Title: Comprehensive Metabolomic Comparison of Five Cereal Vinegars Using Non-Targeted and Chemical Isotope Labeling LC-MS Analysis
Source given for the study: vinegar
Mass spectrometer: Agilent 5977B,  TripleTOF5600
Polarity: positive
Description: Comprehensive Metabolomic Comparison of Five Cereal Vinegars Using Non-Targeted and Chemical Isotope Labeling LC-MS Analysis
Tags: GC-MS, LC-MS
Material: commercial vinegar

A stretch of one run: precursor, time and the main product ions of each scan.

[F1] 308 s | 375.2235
**Dominant (over 50%)** 86.0965
**Major (20 to 50%)** 240.1283	231.1712	357.1938
**Minor (5 to 20%)** 212.1408	167.0592	84.0796	72.0823	69.0743	197.1232	166.0707	99.0539	145.0558	258.1463	127.0564	209.1124	295.1203
**Trace (up to 5%)** 117.0649	194.0620	158.1010	110.0997	99.0624

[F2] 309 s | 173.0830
**Dominant (over 50%)** 90.9031
**Major (20 to 50%)** 55.9389
**Minor (5 to 20%)** 72.9382	53.0393	67.9342	65.9689	62.9887
**Trace (up to 5%)** 77.0379	76.0268	71.0618

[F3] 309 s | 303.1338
**Dominant (over 50%)** 195.0925
**Major (20 to 50%)** 285.1285
**Minor (5 to 20%)** 167.0634	182.0842	206.0860	115.0526	86.0986	207.0942	225.1024	193.0740	140.0497	157.1344
**Trace (up to 5%)** 205.0767	206.0737	207.0818	181.0748	70.0685	224.0932	158.1360	209.1055	249.0993	137.0623	169.0721

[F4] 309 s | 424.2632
**Dominant (over 50%)** 214.1251	213.1191	424.2634
**Major (20 to 50%)** 70.0669	406.0834	406.1718
**Minor (5 to 20%)** 212.1478	116.0699	406.1496	71.0749	117.0741	309.1595	250.0708	245.1178	184.1554
**Trace (up to 5%)** 162.1021	91.0524	178.0525

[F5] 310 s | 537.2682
**Dominant (over 50%)** 537.2668
**Major (20 to 50%)** 504.0991	310.1802	156.0724	342.0167
**Minor (5 to 20%)** 282.0550	281.0418	86.0971	70.0693	318.1408	201.1159	235.1185	181.1077	155.1127	253.1331	116.0737	309.0615	282.0447	281.0604	248.9930
**Trace (up to 5%)** 294.1670	265.0171	191.0744	164.1005

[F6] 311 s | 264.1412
**Dominant (over 50%)** 121.0841	120.0788	104.0582
**Major (20 to 50%)** 116.0739	71.0685	103.0543	207.0362	70.0679	117.0757
**Minor (5 to 20%)** 91.0532	78.0405	77.0416	160.0788	131.0597	117.0666	55.9357	92.0579	190.9956
**Trace (up to 5%)** 53.0436	103.0651

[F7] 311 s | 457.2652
**Dominant (over 50%)** 185.1626	227.1034	457.2620	213.1581
**Major (20 to 50%)** 86.0978	342.1972	116.0700	181.0998	342.2156
**Minor (5 to 20%)** 245.1052	72.0834	245.1180	102.0579	243.1367	209.0881	136.0760	70.0697	84.0460	183.0818	169.1296
**Trace (up to 5%)** 215.1379

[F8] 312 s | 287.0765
**Dominant (over 50%)** 197.0464
**Major (20 to 50%)** 70.0668	116.0680	137.0275	188.1245	141.0541	169.0486
**Minor (5 to 20%)** 111.0078	93.0358	198.0516	195.0975	181.0090	169.0154	138.0276	72.0836	241.0719	241.1185	127.0564	68.9993	169.0768	153.0571	151.0437	143.1166	55.0581	65.0411	199.1176	84.0483
**Trace (up to 5%)** 124.0724	94.0433	151.0341	84.0440

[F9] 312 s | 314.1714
**Dominant (over 50%)** 197.1277	86.0979
**Major (20 to 50%)** 84.0458
**Minor (5 to 20%)** 145.9997	314.1686	225.1222	90.0566	152.1059	141.0686	268.1313	72.0856	70.0631	176.0087	129.0687	268.0602	140.0511
**Trace (up to 5%)** 209.0655	113.0678	167.0460	56.0518	132.0993	129.0615	126.9507

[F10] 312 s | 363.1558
**Dominant (over 50%)** 154.0847
**Major (20 to 50%)** 126.0914	317.1471
**Minor (5 to 20%)** 363.1509	84.0416	70.0675	136.0728	272.0649
**Trace (up to 5%)** 261.0279	91.0558	240.0875	216.0631	82.0692

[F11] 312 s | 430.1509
**Dominant (over 50%)** 244.0986
**Major (20 to 50%)** 232.0996	430.1489
**Minor (5 to 20%)** 216.1033	412.1398	252.1003	161.0900	412.1296	242.1080	188.1030
**Trace (up to 5%)** 173.0861	412.1692	204.1051	190.0455	187.0896

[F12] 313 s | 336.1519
**Dominant (over 50%)** 336.1534
**Major (20 to 50%)** 129.0528	248.1189	230.9945	155.0655
**Minor (5 to 20%)** 184.9925	163.9761	128.9574	245.0208	173.0779	86.0985	120.0778	91.0553	183.9115	175.0394	174.0810	155.9816
**Trace (up to 5%)** 72.0851

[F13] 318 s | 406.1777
**Dominant (over 50%)** 406.1817
**Major (20 to 50%)** 235.0767	263.0879
**Minor (5 to 20%)** 209.0715	207.0360	235.0903	302.1182	84.0836	130.0856	93.0442	110.0699	262.0880	234.0760
**Trace (up to 5%)** 364.1920	314.0948	271.1102	155.0680	131.0071

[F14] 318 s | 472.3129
**Dominant (over 50%)** 246.1455	227.1750	388.0445
**Major (20 to 50%)** 147.0768	130.0492	199.1786	86.0959	292.1385	454.1980
**Minor (5 to 20%)** 290.1291	267.0301	426.1210	311.1554	70.0666	235.0778
**Trace (up to 5%)** 141.0709

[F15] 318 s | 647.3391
**Dominant (over 50%)** 383.1938	144.1015
**Major (20 to 50%)** 265.1518	405.1749	240.0918
**Minor (5 to 20%)** 629.2896	72.0811	166.0925
**Trace (up to 5%)** 129.0679

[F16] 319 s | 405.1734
**Dominant (over 50%)** 405.1789
**Minor (5 to 20%)** 234.0809	234.0935	262.0838	267.0588
**Trace (up to 5%)** 295.0525	387.1360	387.2194	280.0854	70.0643	158.1179	120.0893	297.0663	262.0698	60.0474	87.1048

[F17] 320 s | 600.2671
**Dominant (over 50%)** 217.1202	600.2610
**Major (20 to 50%)** 374.1555	136.0735	582.2169
**Minor (5 to 20%)** 380.1852	70.0661	146.0577	193.0998	300.1516	199.0986	380.1659	265.1469	221.0945
**Trace (up to 5%)** 119.0483

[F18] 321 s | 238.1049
**Dominant (over 50%)** 238.1068
**Major (20 to 50%)** 139.0390	72.9394
**Minor (5 to 20%)** 115.9589	116.9619	94.0680	56.9695	55.9384	79.0578	174.0650	77.0393	137.0842	56.9476	128.0462	101.9419	91.0525
**Trace (up to 5%)** 146.9727	177.9923

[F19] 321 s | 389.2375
**Dominant (over 50%)** 86.0980
**Major (20 to 50%)** 158.0945	171.1101	143.1154	219.1360	267.9988	130.0597	356.0736
**Minor (5 to 20%)** 251.9671	168.0755	70.0677	241.1005	84.0471	196.0804	282.0551	171.1192	250.9685	185.1117	143.0689	170.0524	128.1101	73.0488	190.9955	258.1464	215.0623	75.0554	184.0798	136.9297	301.1072	132.0964

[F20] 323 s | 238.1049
**Dominant (over 50%)** 238.1085	139.0347
**Minor (5 to 20%)** 115.9555	177.9885	72.9377	220.1053	55.9374	140.0696	77.0390	120.0422	181.0746	179.0597
**Trace (up to 5%)** 102.9527	91.0556	177.9983	117.0567	90.9489

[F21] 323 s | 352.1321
**Dominant (over 50%)** 136.0784	143.1159	282.1654	260.0849	288.1051	284.0991	86.0968
**Major (20 to 50%)** 161.0844	293.0983	284.1127	142.0777	182.0807	178.0960	165.0525	117.0284	254.0807
**Minor (5 to 20%)** 239.0565	83.0522

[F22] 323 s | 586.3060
**Dominant (over 50%)** 240.0989	371.1948
**Major (20 to 50%)** 354.1703	197.1298	132.1019
**Minor (5 to 20%)** 586.3118	129.0639	256.1714	84.0437	308.1510	212.0956	216.1239	195.0764	325.1932	223.0695	243.1272	243.1371	212.1127	86.0979
**Trace (up to 5%)** 244.1280	228.1686	371.2323	350.1041

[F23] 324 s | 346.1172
**Dominant (over 50%)** 254.0699
**Major (20 to 50%)** 236.0554
**Minor (5 to 20%)** 165.0202	154.0191	208.0637	201.1218	140.0406	158.0959	123.0413	136.0044	86.0981	133.9915	158.0509	210.0800	164.0383	165.0521	108.9955	167.0707	143.0708	168.0804
**Trace (up to 5%)** 272.0744	132.1030	140.0310	70.0690	111.0101	109.9933	139.0037	72.9594	229.1064	170.0653	213.0956	198.0775	346.1199	185.1041	182.0440	169.0938

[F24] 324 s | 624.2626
**Dominant (over 50%)** 409.2198	278.0474	624.2604
**Major (20 to 50%)** 326.0908	393.1823	409.1527	409.1369	136.0798	239.1035
**Minor (5 to 20%)** 231.1217	177.0472	151.0134	410.2091	143.1107	391.2093	193.0941	309.0878	278.0312	278.0698	606.2681	606.3029	409.1080	171.1033	310.1743	292.1411	86.0956	192.0737
**Trace (up to 5%)** 173.0861	158.0949

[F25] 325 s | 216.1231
**Dominant (over 50%)** 99.0449	71.0512
**Major (20 to 50%)** 72.0825
**Minor (5 to 20%)** 55.0568	118.0877
**Trace (up to 5%)** 81.0354

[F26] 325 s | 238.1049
**Dominant (over 50%)** 238.1033	139.0354
**Minor (5 to 20%)** 72.9400	115.9553	106.0714	177.9923	124.0386
**Trace (up to 5%)** 100.9320	55.9364

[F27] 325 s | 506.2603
**Dominant (over 50%)** 187.1108	391.1979
**Major (20 to 50%)** 488.2434	221.0962	346.1176	363.1936	221.0827	488.1829	136.0775	116.0720	254.0738	320.1566
**Minor (5 to 20%)** 320.1693	275.1405	391.1781	72.0844	193.0910	169.0952	148.0683	320.1377	291.1192	231.1080	136.0896	110.0790	86.0952	193.1018
**Trace (up to 5%)** 163.0915

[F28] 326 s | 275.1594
**Dominant (over 50%)** 144.0889	214.1416	186.1048	156.0787	240.1040	143.0712	159.0909	158.1008
**Major (20 to 50%)** 86.0941	130.0680	146.0910	167.0726	168.0748	98.1019	86.1012	142.0620	169.0802	69.0758	197.0794	227.1627	174.0877	128.0604	144.1050	128.1088	213.1422	185.1085	183.0859	168.0828
**Minor (5 to 20%)** 154.0648	129.0694	257.1337	229.1366	213.1319	74.0625	70.0684	74.0267

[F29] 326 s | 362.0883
**Dominant (over 50%)** 158.0934
**Major (20 to 50%)** 344.1515	270.0373	316.1169	344.0861	362.0912	125.9967	143.0722
**Minor (5 to 20%)** 226.0480	197.1375	215.1144	70.0681	72.0815	228.0910	159.1091	120.0888	140.0677
**Trace (up to 5%)** 273.1057	205.0694	126.9478

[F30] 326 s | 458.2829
**Dominant (over 50%)** 243.1704	86.0989	231.1128
**Major (20 to 50%)** 229.1503
**Minor (5 to 20%)** 167.0749	158.0930	308.1281	280.0279	214.0875	72.0811	384.2028	146.0611	70.0633	252.1254	227.0968	214.1685
**Trace (up to 5%)** 171.1046	159.1038	155.0833	149.0655	112.0843	181.0954	98.0600

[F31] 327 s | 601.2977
**Dominant (over 50%)** 231.1133
**Major (20 to 50%)** 158.0951	214.0862
**Minor (5 to 20%)** 371.1894	188.0687	240.0970	168.0809	371.2046	130.0676	143.0698	167.0738
**Trace (up to 5%)** 353.1803	146.0606	212.1013	371.2325

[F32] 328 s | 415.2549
**Dominant (over 50%)** 201.1225
**Major (20 to 50%)** 70.0674	173.1303	215.1377
**Minor (5 to 20%)** 231.1053	86.0969	116.0723	316.1934	302.1566	185.1109	72.0839	379.2905	142.1229	167.0875	161.1038	158.0926	255.1765	84.0464
**Trace (up to 5%)** 159.0727	158.1035	69.0722	168.0832

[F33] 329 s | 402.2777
**Dominant (over 50%)** 231.1185	158.0998	185.1710	214.1624	313.2422	189.1300	186.1695
**Major (20 to 50%)** 72.0826	232.1307	159.0960	187.1161	243.0995	186.1795
**Minor (5 to 20%)** 143.1320	73.0814	190.1328	170.0925	170.1045	146.0849
**Trace (up to 5%)** 86.0996

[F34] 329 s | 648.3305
**Dominant (over 50%)** 231.1113	158.0963	561.2775
**Major (20 to 50%)** 214.0855	313.1772	648.3313	295.1658	400.1631	630.2623	168.0818	219.1311	382.2010
**Minor (5 to 20%)** 418.2055	602.1852	267.1656	277.1582	609.6697	418.2331	200.0929	249.1582	443.1887	418.2516	400.2180	143.0654	86.0979	543.2460	232.1088	188.0659	182.0841	370.1702	164.0720	130.0614	515.2341	232.1199
**Trace (up to 5%)** 172.1028	267.1793

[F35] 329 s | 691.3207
**Dominant (over 50%)** 231.1123
**Major (20 to 50%)** 461.2410
**Minor (5 to 20%)** 158.0977	691.3225	441.9878	188.0776	214.0813
**Trace (up to 5%)** 188.0640	214.0950	461.1288

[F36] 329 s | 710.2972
**Dominant (over 50%)** 499.1687	231.1124
**Major (20 to 50%)** 342.0755	158.0960	269.0602
**Minor (5 to 20%)** 214.0863	188.0717	500.1873
**Trace (up to 5%)** 223.0494	500.1533	168.0812

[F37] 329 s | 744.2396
**Dominant (over 50%)** 357.0468
**Major (20 to 50%)** 158.1001	514.1310	470.1520	744.2386	468.1173	580.3157
**Minor (5 to 20%)** 516.1369	514.1542	514.2662	424.1451	313.0419	231.1130	230.1145	424.1166	214.0858	377.1744	159.1052	286.0430	267.0409	232.0006	232.1124	230.1044	143.0730	313.0718	240.1020	159.0971
**Trace (up to 5%)** 513.2410

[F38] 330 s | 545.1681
**Dominant (over 50%)** 158.0934	342.0713	499.1596	269.0594
**Major (20 to 50%)** 231.1108	499.1384	499.1879	232.1102
**Minor (5 to 20%)** 223.0538	214.0816	342.0852	360.0860	168.0839	84.9621	295.0406
**Trace (up to 5%)** 70.0668

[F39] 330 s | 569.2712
**Dominant (over 50%)** 231.1136
**Major (20 to 50%)** 158.0961	214.0846
**Minor (5 to 20%)** 188.0704	569.2662
**Trace (up to 5%)** 130.0654	269.0440	110.0733	70.0691	188.0843

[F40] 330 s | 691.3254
**Dominant (over 50%)** 231.1126
**Major (20 to 50%)** 461.2111
**Minor (5 to 20%)** 443.1693	214.0825	158.0949	442.0055	300.2143	247.1107	414.1374	645.1482	143.0737	238.1106
**Trace (up to 5%)** 188.0786
